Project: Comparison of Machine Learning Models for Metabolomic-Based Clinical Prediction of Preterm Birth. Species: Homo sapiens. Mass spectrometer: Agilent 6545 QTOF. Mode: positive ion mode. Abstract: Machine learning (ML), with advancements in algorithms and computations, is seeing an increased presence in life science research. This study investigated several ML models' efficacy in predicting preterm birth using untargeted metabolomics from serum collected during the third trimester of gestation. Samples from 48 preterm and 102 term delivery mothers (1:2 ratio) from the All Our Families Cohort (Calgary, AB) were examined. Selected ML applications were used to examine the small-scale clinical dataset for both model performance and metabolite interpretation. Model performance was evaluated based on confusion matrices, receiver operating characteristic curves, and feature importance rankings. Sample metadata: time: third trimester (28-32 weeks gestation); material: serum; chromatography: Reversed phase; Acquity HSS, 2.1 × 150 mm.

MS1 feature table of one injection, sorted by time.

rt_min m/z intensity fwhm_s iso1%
10.48 502.325 8.8e2 5 37
10.48 335.278 6.7e2 4 -
10.48 509.981 9.5e2 13 -
10.48 352.304 7.7e2 4 -
10.48 259.648 5.6e2 6 -
10.49 545.377 8.7e2 3 30
10.49 637.407 8.2e2 14 -
10.49 353.229 5.9e2 3 -
10.49 503.257 8.0e2 4 -
10.50 497.241 8.8e2 3 -
10.50 459.293 4.0e3 3 23
10.50 249.124 1.8e3 4 30
10.50 402.759 1.6e3 13 -
10.50 277.179 7.3e2 4 -
10.50 199.093 7.1e2 4 -
10.50 203.106 6.8e2 3 -
10.50 603.399 6.3e2 11 -
10.50 258.110 6.2e2 4 -
10.50 441.283 6.0e2 3 -
10.50 486.833 5.9e2 16 -
10.51 315.135 1.5e3 4 -
10.51 161.096 1.5e3 4 -
10.51 495.843 5.5e2 13 -
10.52 614.892 2.9e3 12 -
10.52 575.332 8.3e2 3 -
10.53 371.217 7.1e2 4 -
10.54 494.840 3.1e3 13 -
10.54 486.326 1.0e3 13 -
10.55 547.380 1.9e3 9 -
10.55 611.913 1.7e3 13 65
10.55 495.341 1.6e3 12 -
10.56 731.464 7.3e2 12 69
10.56 495.306 9.5e2 14 -
10.58 380.244 1.1e3 10 -
10.58 345.202 9.7e2 5 -
10.58 581.373 7.3e2 2 -
10.58 732.544 7.0e2 11 -
10.60 495.640 7.5e2 14 -
10.60 581.385 6.3e2 9 -
10.60 537.338 6.6e2 5 -
10.61 341.207 1.0e3 8 -
10.62 593.381 1.2e3 12 -
10.62 493.311 7.8e2 4 47
10.63 590.401 1.4e3 12 -
10.63 709.450 1.0e3 13 29
10.63 401.263 6.4e2 6 -
10.64 473.328 1.5e3 10 31
10.64 373.233 9.5e2 5 -
10.64 449.285 6.7e2 4 -
10.64 361.234 6.6e2 3 -
10.64 399.197 1.4e3 4 28
10.64 480.965 8.2e2 10 -
10.65 589.900 2.0e3 12 26
10.65 317.208 1.3e3 5 29
10.65 366.138 8.2e2 7 -
10.65 124.964 6.7e2 109 -
10.65 405.259 5.8e2 3 -
10.65 358.258 5.6e2 3 -
10.65 335.182 2.9e3 4 17
10.65 142.976 8.7e2 51 -
10.65 927.620 8.6e2 10 -
10.66 178.580 2.0e3 4 25
10.66 464.312 1.7e3 6 -
10.66 236.164 1.4e3 4 -
10.66 709.952 7.7e2 12 -
10.66 277.179 3.8e3 3 19
10.66 472.827 2.8e3 11 -
10.66 444.306 2.0e3 3 24
10.66 262.143 1.2e3 3 -
10.67 199.093 1.1e3 4 -
10.67 335.218 5.7e2 9 -
10.67 558.679 5.6e2 15 78
10.67 480.630 9.6e2 13 -
10.67 478.978 5.4e2 13 -
10.69 69.994 2.7e3 103 -
10.70 91.504 2.6e3 136 -
10.71 283.223 1.2e3 6 -
10.71 684.960 8.7e2 12 -
10.72 567.887 2.2e3 13 25
10.72 687.438 1.6e3 13 72
10.72 693.474 3.5e3 10 31
10.72 465.955 9.3e2 12 78
10.73 327.249 1.1e3 12 -
10.74 568.388 1.5e3 11 -
10.75 451.315 1.0e3 12 36
10.75 559.373 8.2e2 11 -
10.75 371.275 9.0e2 15 -
10.75 503.352 6.3e2 7 -
10.76 571.367 1.2e3 14 -
10.76 454.294 8.1e2 12 -
10.76 544.004 5.6e2 14 -
10.76 883.594 1.2e3 11 47
10.76 373.233 1.2e3 4 26
10.77 529.663 6.2e2 13 -
10.77 331.187 1.1e3 4 -
10.77 442.301 6.0e2 13 -
10.78 450.814 2.1e3 12 -
10.81 335.124 1.6e3 4 -
10.81 508.374 1.5e3 7 -
10.81 281.171 1.5e3 5 -
